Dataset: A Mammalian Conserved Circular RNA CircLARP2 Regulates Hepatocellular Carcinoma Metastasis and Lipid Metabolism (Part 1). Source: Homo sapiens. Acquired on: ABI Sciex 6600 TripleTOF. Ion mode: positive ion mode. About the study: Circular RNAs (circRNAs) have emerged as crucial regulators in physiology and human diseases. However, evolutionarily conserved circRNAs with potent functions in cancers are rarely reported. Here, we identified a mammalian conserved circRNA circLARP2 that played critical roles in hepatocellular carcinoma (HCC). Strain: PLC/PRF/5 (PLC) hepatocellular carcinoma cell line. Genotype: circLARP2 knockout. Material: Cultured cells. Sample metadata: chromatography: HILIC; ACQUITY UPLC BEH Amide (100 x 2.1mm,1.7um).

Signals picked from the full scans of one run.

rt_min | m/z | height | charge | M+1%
5.04 | 952.359 | 8.6e3 | - | -
5.04 | 226.986 | 5.7e3 | - | -
5.04 | 650.486 | 4.7e3 | - | -
5.04 | 841.398 | 3.5e3 | - | -
5.04 | 874.030 | 2.7e3 | - | -
5.04 | 786.970 | 2.3e3 | - | -
5.04 | 572.956 | 2.1e3 | - | -
5.05 | 846.028 | 8.8e3 | 1 | 42
5.05 | 676.896 | 6.7e3 | - | -
5.05 | 773.487 | 4.3e3 | - | -
5.05 | 1142.012 | 4.1e3 | - | -
5.05 | 490.960 | 3.1e3 | - | -
5.06 | 925.360 | 2.8e3 | - | -
5.08 | 758.638 | 4.8e3 | - | -
5.08 | 736.963 | 2.7e3 | - | -
5.08 | 514.399 | 2.7e3 | - | -
5.09 | 379.077 | 1.2e4 | - | -
5.09 | 1076.556 | 5.0e3 | - | -
5.09 | 1145.054 | 4.2e3 | - | -
5.09 | 732.503 | 4.0e3 | - | -
5.09 | 871.092 | 3.9e3 | - | -
5.09 | 1025.365 | 2.9e3 | - | -
5.09 | 519.016 | 2.7e3 | - | -
5.09 | 135.001 | 2.2e3 | - | -
5.10 | 406.041 | 2.0e4 | - | -
5.10 | 870.537 | 2.0e4 | 2 | 54
5.10 | 911.536 | 1.9e4 | 1 | 31
5.10 | 993.540 | 1.4e4 | 1 | 35
5.10 | 242.037 | 1.4e4 | - | -
5.10 | 1034.539 | 1.3e4 | 2 | 100
5.10 | 1075.538 | 1.3e4 | - | -
5.10 | 1116.544 | 1.1e4 | 2 | 118
5.10 | 625.089 | 1.0e4 | - | -
5.10 | 967.529 | 9.6e3 | - | -
5.10 | 706.529 | 9.4e3 | 1 | 20
5.10 | 855.004 | 8.6e3 | - | -
5.10 | 1198.546 | 8.4e3 | 1 | 48
5.10 | 1049.530 | 8.3e3 | - | -
5.10 | 665.524 | 8.1e3 | - | -
5.10 | 840.394 | 7.7e3 | - | -
5.10 | 116.070 | 6.6e3 | - | -
5.10 | 543.087 | 5.7e3 | - | -
5.10 | 1035.546 | 5.5e3 | - | -
5.10 | 340.010 | 5.0e3 | - | -
5.10 | 707.084 | 5.0e3 | - | -
5.10 | 639.009 | 4.7e3 | - | -
5.10 | 1107.364 | 4.6e3 | - | -
5.10 | 789.096 | 4.6e3 | - | -
5.10 | 1050.023 | 4.4e3 | - | -
5.10 | 595.504 | 3.0e3 | - | -
5.10 | 624.524 | 2.9e3 | - | -
5.10 | 765.018 | 2.5e3 | - | -
5.10 | 461.082 | 2.2e3 | - | -
5.11 | 788.534 | 1.6e4 | 2 | 55
5.11 | 952.539 | 1.5e4 | 2 | 73
5.11 | 513.401 | 1.4e4 | - | -
5.11 | 747.528 | 1.3e4 | - | -
5.11 | 1157.542 | 1.0e4 | 1 | 56
5.11 | 682.016 | 1.0e4 | 1 | 23
5.11 | 1134.703 | 4.5e3 | - | -
5.11 | 721.519 | 4.4e3 | - | -
5.11 | 1162.049 | 3.9e3 | 1 | 86
5.11 | 70.064 | 3.2e3 | - | -
5.11 | 1036.037 | 2.5e3 | - | -
5.11 | 601.017 | 2.3e3 | - | -
5.12 | 1189.376 | 2.7e3 | 3 | 235
5.12 | 329.015 | 2.6e3 | - | -
5.12 | 206.073 | 2.3e3 | - | -
5.13 | 1144.029 | 1.9e4 | - | -
5.13 | 679.509 | 1.5e4 | - | -
5.13 | 952.347 | 9.7e3 | - | -
5.13 | 1089.368 | 8.3e3 | 3 | 99
5.13 | 1132.037 | 6.1e3 | - | -
5.13 | 1117.362 | 5.8e3 | - | -
5.13 | 575.023 | 2.4e3 | - | -
5.13 | 804.017 | 2.2e3 | - | -
5.13 | 789.985 | 2.1e3 | - | -
5.14 | 814.505 | 4.6e3 | - | -
5.14 | 225.036 | 3.1e3 | - | -
5.14 | 596.152 | 2.3e3 | - | -
5.15 | 713.518 | 1.7e4 | 2 | 46
5.15 | 878.029 | 1.2e4 | - | -
5.15 | 765.513 | 1.2e4 | - | -
5.15 | 847.514 | 1.2e4 | - | -
5.15 | 672.522 | 9.5e3 | 2 | 46
5.15 | 1093.520 | 7.2e3 | 2 | 71
5.15 | 1053.026 | 6.5e3 | - | -
5.15 | 639.065 | 6.2e3 | - | -
5.15 | 407.042 | 5.8e3 | - | -
5.15 | 1012.027 | 4.5e3 | 2 | 91
5.15 | 257.022 | 4.2e3 | - | -
5.15 | 1025.706 | 4.1e3 | - | -
5.15 | 393.060 | 3.6e3 | - | -
5.15 | 1190.040 | 3.3e3 | - | -
5.15 | 1018.021 | 2.6e3 | - | -
5.15 | 1194.699 | 2.6e3 | - | -
5.16 | 1000.533 | 2.0e4 | 2 | 71
5.16 | 1041.532 | 1.9e4 | - | -
5.16 | 1158.040 | 1.6e4 | 1 | 38
5.16 | 1082.538 | 1.6e4 | 2 | 68
5.16 | 1164.531 | 1.4e4 | 1 | 36
5.16 | 806.513 | 1.4e4 | 1 | 30
5.16 | 513.409 | 1.4e4 | - | -
5.16 | 919.027 | 1.3e4 | 1 | 18
5.16 | 995.046 | 1.3e4 | - | -
5.16 | 1123.535 | 1.3e4 | 1 | 37
5.16 | 1098.020 | 1.3e4 | 1 | 38
5.16 | 1042.026 | 1.1e4 | - | -
5.16 | 1052.520 | 1.1e4 | 1 | 39
5.16 | 1180.020 | 1.0e4 | 1 | 29
5.16 | 1011.523 | 1.0e4 | 1 | 41
5.16 | 929.521 | 1.0e4 | 2 | 59
5.16 | 683.510 | 8.5e3 | - | -
5.16 | 1165.040 | 8.4e3 | - | -
5.16 | 970.516 | 8.3e3 | 1 | 53
5.16 | 764.021 | 8.0e3 | - | -
5.16 | 919.531 | 7.2e3 | - | -
5.16 | 1112.368 | 7.1e3 | - | -
5.16 | 1134.527 | 6.9e3 | 2 | 90
5.16 | 1139.370 | 6.8e3 | - | -
5.16 | 642.510 | 6.0e3 | - | -
5.16 | 1030.029 | 5.8e3 | - | -
5.16 | 1166.705 | 5.5e3 | - | -
5.16 | 1057.361 | 5.4e3 | - | -
5.16 | 1030.366 | 4.6e3 | - | -
5.16 | 996.035 | 3.4e3 | - | -
5.16 | 896.497 | 3.4e3 | - | -
5.16 | 944.034 | 2.9e3 | - | -
5.16 | 1168.044 | 2.5e3 | - | -
5.16 | 980.684 | 2.5e3 | - | -
5.17 | 755.022 | 8.5e3 | - | -
5.17 | 888.516 | 7.7e3 | 2 | 100
5.17 | 1124.043 | 6.6e3 | 2 | 71
5.17 | 1194.041 | 6.6e3 | - | -
5.17 | 1167.368 | 5.6e3 | - | -
5.17 | 635.045 | 4.5e3 | - | -
5.17 | 721.510 | 4.0e3 | - | -
5.17 | 1058.028 | 3.4e3 | - | -
5.17 | 1176.033 | 3.2e3 | 2 | 109
5.17 | 980.701 | 2.8e3 | - | -
5.17 | 1118.041 | 2.3e3 | - | -
5.19 | 721.013 | 1.2e4 | - | -
5.19 | 762.516 | 6.2e3 | - | -
5.19 | 968.027 | 3.5e3 | - | -
5.19 | 389.036 | 3.0e3 | - | -
5.19 | 1117.693 | 2.0e3 | - | -
5.20 | 602.035 | 1.1e4 | - | -
5.20 | 105.995 | 1.0e4 | - | -
5.20 | 356.028 | 9.0e3 | - | -
5.20 | 803.518 | 7.7e3 | - | -
5.20 | 438.030 | 4.4e3 | - | -
5.20 | 104.674 | 3.8e3 | - | -
5.20 | 1009.534 | 3.4e3 | - | -
5.20 | 987.672 | 3.2e3 | - | -
5.21 | 513.403 | 1.6e4 | - | -
5.21 | 870.692 | 5.4e3 | - | -
5.21 | 277.088 | 4.9e3 | - | -
5.21 | 925.354 | 4.1e3 | 3 | 108
5.21 | 1042.674 | 3.3e3 | - | -
5.21 | 1035.691 | 2.6e3 | - | -
5.21 | 963.000 | 2.3e3 | - | -
5.21 | 72.556 | 2.1e3 | - | -
5.22 | 1144.359 | 1.3e4 | - | -
5.22 | 1049.526 | 1.2e4 | - | -
5.22 | 431.658 | 1.1e4 | - | -
5.22 | 1171.696 | 1.1e4 | - | -
5.22 | 1060.511 | 1.1e4 | - | -
5.22 | 353.003 | 1.0e4 | - | -
5.22 | 595.151 | 8.2e3 | - | -
5.22 | 928.023 | 8.2e3 | 1 | 26
5.22 | 1003.880 | 5.1e3 | - | -
5.22 | 1035.357 | 4.9e3 | - | -
5.22 | 922.129 | 4.8e3 | - | -
5.22 | 1097.015 | 4.5e3 | - | -
5.22 | 1174.033 | 4.2e3 | - | -
5.22 | 1070.017 | 3.0e3 | - | -
5.22 | 801.006 | 2.7e3 | - | -
5.22 | 994.992 | 2.6e3 | - | -
5.23 | 1062.019 | 1.7e4 | - | -
5.23 | 1101.004 | 1.5e4 | - | -
5.23 | 1142.011 | 1.4e4 | - | -
5.23 | 1198.696 | 1.3e4 | - | -
5.23 | 1199.031 | 1.2e4 | - | -
5.23 | 1031.977 | 1.1e4 | - | -
5.23 | 1183.007 | 1.1e4 | 1 | 47
5.23 | 855.497 | 1.1e4 | 1 | 15
5.23 | 897.681 | 1.0e4 | 1 | 17
5.23 | 937.502 | 1.0e4 | 1 | 21
5.23 | 122.070 | 5.1e3 | - | -
5.23 | 1042.344 | 4.7e3 | - | -
5.23 | 1132.024 | 4.3e3 | - | -
5.23 | 1145.026 | 4.2e3 | - | -
5.23 | 960.337 | 3.3e3 | - | -
5.23 | 826.481 | 3.2e3 | - | -
5.23 | 1085.634 | 2.6e3 | - | -
5.24 | 1060.003 | 1.9e4 | 1 | 31
5.24 | 1061.691 | 1.8e4 | 1 | 21
5.24 | 1019.000 | 1.7e4 | 2 | 64
5.24 | 518.010 | 1.4e4 | - | -
5.24 | 1171.361 | 1.2e4 | - | -
5.24 | 609.489 | 1.2e4 | - | -
5.24 | 186.420 | 1.2e4 | - | -
5.24 | 1089.359 | 1.0e4 | - | -
5.24 | 978.500 | 1.0e4 | - | -
5.24 | 764.019 | 9.6e3 | 1 | 27
5.24 | 1142.506 | 7.2e3 | 1 | 28
5.24 | 1007.353 | 7.1e3 | 3 | 118
5.24 | 1183.509 | 6.6e3 | 2 | 79
5.24 | 898.352 | 6.2e3 | - | -
5.24 | 1069.676 | 3.5e3 | - | -
5.24 | 950.978 | 3.0e3 | - | -
5.24 | 704.968 | 2.9e3 | - | -
5.24 | 1050.034 | 2.8e3 | - | -
5.24 | 457.961 | 2.3e3 | - | -
5.25 | 1143.691 | 2.0e4 | - | -
5.25 | 268.166 | 1.8e4 | - | -
5.25 | 1089.702 | 9.2e3 | - | -
5.25 | 980.368 | 7.4e3 | - | -
5.25 | 650.992 | 4.9e3 | - | -
5.25 | 315.004 | 4.5e3 | - | -
5.25 | 1152.017 | 3.6e3 | - | -
5.25 | 1179.345 | 3.3e3 | - | -
5.25 | 804.058 | 2.3e3 | - | -
5.26 | 1034.355 | 1.9e4 | 3 | 95
5.26 | 1198.358 | 1.8e4 | 1 | 31
5.26 | 952.347 | 1.5e4 | 3 | 88
5.26 | 980.021 | 1.3e4 | - | -
5.26 | 226.988 | 1.2e4 | - | -
5.26 | 1062.356 | 1.1e4 | - | -
5.26 | 844.515 | 1.0e4 | - | -
5.26 | 898.015 | 1.0e4 | - | -
5.26 | 885.524 | 9.8e3 | - | -
5.26 | 1172.529 | 7.4e3 | 2 | 152
5.26 | 1060.499 | 6.6e3 | 2 | 87
5.26 | 1179.010 | 6.0e3 | - | -
5.26 | 1015.006 | 5.2e3 | - | -
5.26 | 312.038 | 4.7e3 | - | -
5.26 | 558.044 | 4.4e3 | - | -
5.26 | 1011.031 | 3.0e3 | - | -
5.26 | 640.048 | 2.1e3 | - | -
5.27 | 1116.358 | 1.9e4 | - | -
5.27 | 1116.697 | 1.7e4 | - | -
5.27 | 979.688 | 1.6e4 | - | -
5.27 | 721.009 | 1.1e4 | - | -
5.27 | 1131.526 | 1.0e4 | - | -
5.27 | 1090.527 | 9.6e3 | - | -
5.27 | 1101.506 | 7.6e3 | - | -
5.27 | 349.915 | 6.9e3 | - | -
5.27 | 233.062 | 6.0e3 | - | -
5.27 | 1102.010 | 4.7e3 | - | -
5.27 | 1124.338 | 3.5e3 | 3 | 115
5.27 | 1097.352 | 3.3e3 | - | -
5.27 | 639.020 | 2.9e3 | - | -
5.27 | 1196.998 | 2.8e3 | - | -
5.27 | 850.997 | 2.7e3 | 2 | 66
5.27 | 72.363 | 2.6e3 | - | -
5.27 | 1015.350 | 2.4e3 | - | -
5.27 | 476.042 | 2.4e3 | - | -
5.27 | 722.046 | 2.3e3 | - | -
5.27 | 953.352 | 2.3e3 | - | -
5.27 | 1070.003 | 2.1e3 | - | -
5.28 | 1141.998 | 8.9e3 | - | -
5.28 | 870.354 | 7.5e3 | - | -
5.28 | 676.901 | 6.2e3 | - | -
5.28 | 1144.693 | 4.8e3 | - | -
5.28 | 1151.674 | 3.9e3 | 3 | 110
5.28 | 1184.003 | 3.5e3 | - | -
5.29 | 896.494 | 1.1e4 | 1 | 14
5.29 | 1171.687 | 6.2e3 | - | -
5.29 | 732.996 | 5.2e3 | - | -
5.29 | 150.996 | 2.8e3 | - | -
5.29 | 529.017 | 2.6e3 | - | -
5.29 | 1117.685 | 2.5e3 | - | -
5.29 | 1159.006 | 2.1e3 | - | -
5.31 | 773.989 | 4.1e3 | - | -
5.31 | 269.798 | 3.2e3 | - | -
5.31 | 1151.690 | 2.7e3 | - | -
5.31 | 1043.010 | 2.7e3 | - | -
5.31 | 677.895 | 2.5e3 | - | -
5.32 | 609.989 | 4.1e3 | - | -
5.32 | 1097.004 | 3.5e3 | - | -
5.32 | 595.967 | 3.0e3 | 2 | 40
5.32 | 707.981 | 2.9e3 | - | -
5.32 | 639.010 | 2.3e3 | - | -
5.33 | 691.491 | 1.1e4 | - | -
5.33 | 1144.019 | 6.1e3 | - | -
5.33 | 561.009 | 3.2e3 | - | -
5.33 | 485.981 | 2.7e3 | - | -
5.33 | 847.018 | 2.2e3 | - | -
5.34 | 1195.995 | 8.0e3 | - | -
5.34 | 810.000 | 5.5e3 | - | -
5.34 | 528.982 | 3.8e3 | - | -
5.34 | 1086.947 | 2.2e3 | - | -
5.35 | 312.041 | 3.6e3 | - | -
5.35 | 1152.033 | 3.0e3 | - | -
5.35 | 286.971 | 3.0e3 | - | -
5.35 | 911.003 | 2.7e3 | - | -
5.35 | 993.002 | 2.2e3 | - | -
5.36 | 465.041 | 6.8e3 | - | -
5.36 | 226.046 | 4.5e3 | - | -
5.36 | 301.035 | 4.0e3 | - | -
5.36 | 678.022 | 3.7e3 | - | -
5.36 | 1143.009 | 3.5e3 | - | -
5.36 | 572.066 | 3.3e3 | - | -
5.36 | 736.964 | 3.1e3 | - | -
5.36 | 1146.968 | 2.9e3 | - | -
5.36 | 1138.008 | 2.7e3 | - | -
5.36 | 1104.989 | 2.2e3 | 1 | 53
5.37 | 773.492 | 1.1e4 | - | -
5.37 | 896.501 | 9.7e3 | - | -
5.37 | 1195.985 | 6.1e3 | - | -
5.37 | 1022.997 | 5.3e3 | - | -
5.37 | 432.009 | 4.6e3 | - | -
5.37 | 472.994 | 4.4e3 | - | -
5.37 | 596.018 | 4.3e3 | - | -
5.37 | 547.040 | 4.2e3 | - | -
5.37 | 760.026 | 4.0e3 | - | -
5.37 | 629.049 | 3.9e3 | - | -
5.37 | 582.990 | 3.5e3 | - | -
5.37 | 328.030 | 3.4e3 | - | -
5.37 | 1154.487 | 3.2e3 | - | -
5.37 | 494.033 | 3.0e3 | - | -
5.37 | 298.026 | 2.8e3 | - | -
5.37 | 982.975 | 2.7e3 | - | -
5.37 | 1105.007 | 2.7e3 | 1 | 44
5.37 | 864.005 | 2.0e3 | - | -
5.38 | 732.494 | 1.5e4 | - | -
5.38 | 776.986 | 1.2e4 | - | -
5.38 | 855.998 | 4.7e3 | - | -
5.38 | 514.013 | 4.4e3 | - | -
5.38 | 814.998 | 4.3e3 | - | -
5.38 | 818.970 | 3.9e3 | - | -
5.38 | 1072.472 | 3.2e3 | - | -
5.38 | 106.997 | 3.0e3 | - | -
5.38 | 315.000 | 2.6e3 | - | -
5.38 | 979.008 | 2.6e3 | - | -
5.38 | 830.990 | 2.4e3 | - | -
5.38 | 418.986 | 2.4e3 | - | -
5.39 | 1113.981 | 1.1e4 | 1 | 46
5.39 | 774.000 | 4.7e3 | - | -
5.39 | 664.991 | 2.9e3 | - | -
5.40 | 366.971 | 6.7e3 | - | -
5.40 | 390.047 | 3.0e3 | - | -
5.40 | 595.975 | 2.8e3 | - | -
5.40 | 696.980 | 2.8e3 | - | -
5.40 | 254.980 | 2.7e3 | - | -
5.40 | 871.989 | 2.6e3 | - | -
5.40 | 748.981 | 2.3e3 | - | -
5.41 | 1194.985 | 1.8e4 | - | -
5.41 | 105.996 | 1.1e4 | - | -
5.41 | 568.487 | 1.0e4 | 2 | 49
5.41 | 989.980 | 8.3e3 | 2 | 83
5.41 | 120.966 | 6.1e3 | - | -
5.41 | 527.485 | 5.1e3 | - | -
5.41 | 828.996 | 4.4e3 | - | -
5.41 | 144.047 | 4.3e3 | - | -
5.41 | 1072.487 | 3.7e3 | - | -
5.41 | 600.008 | 3.5e3 | - | -
5.41 | 636.969 | 3.1e3 | - | -
5.41 | 676.886 | 2.9e3 | - | -
5.41 | 1064.972 | 2.9e3 | - | -
5.41 | 181.008 | 2.8e3 | - | -
5.41 | 719.966 | 2.6e3 | - | -
5.41 | 777.987 | 2.5e3 | 1 | 57
5.42 | 457.966 | 5.8e3 | - | -
5.42 | 1031.480 | 4.6e3 | - | -
5.42 | 500.987 | 4.4e3 | - | -
5.42 | 732.988 | 3.7e3 | - | -
5.42 | 285.975 | 3.6e3 | - | -
5.42 | 345.010 | 2.3e3 | - | -
5.42 | 859.990 | 2.2e3 | - | -
5.43 | 526.985 | 2.0e4 | - | -
5.43 | 907.981 | 1.4e4 | 1 | 18
5.43 | 1071.981 | 8.0e3 | - | -
5.43 | 785.473 | 7.7e3 | - | -
5.43 | 867.476 | 6.5e3 | - | -
5.43 | 1083.960 | 5.9e3 | 1 | 34
5.43 | 908.474 | 5.7e3 | - | -
5.43 | 744.471 | 5.4e3 | 2 | 59
5.43 | 949.479 | 5.3e3 | - | -
5.43 | 286.968 | 5.3e3 | - | -
5.43 | 1124.958 | 5.1e3 | 1 | 31
5.43 | 1153.985 | 4.7e3 | 1 | 38
5.43 | 262.981 | 3.5e3 | - | -
5.43 | 698.977 | 3.4e3 | - | -
5.43 | 613.984 | 3.2e3 | - | -
5.43 | 545.020 | 3.1e3 | - | -
5.43 | 915.964 | 3.0e3 | - | -
5.43 | 1046.954 | 3.0e3 | - | -
5.43 | 637.971 | 3.0e3 | - | -
5.43 | 1113.484 | 2.9e3 | - | -
5.43 | 746.996 | 2.8e3 | - | -
5.43 | 570.047 | 2.7e3 | - | -
5.43 | 1043.462 | 2.5e3 | - | -
5.43 | 1125.471 | 2.5e3 | - | -
5.43 | 715.946 | 2.2e3 | - | -
5.45 | 743.972 | 1.6e4 | 1 | 20
5.45 | 825.974 | 1.5e4 | 2 | 50
5.45 | 960.956 | 7.1e3 | 2 | 68
5.45 | 580.470 | 5.3e3 | - | -
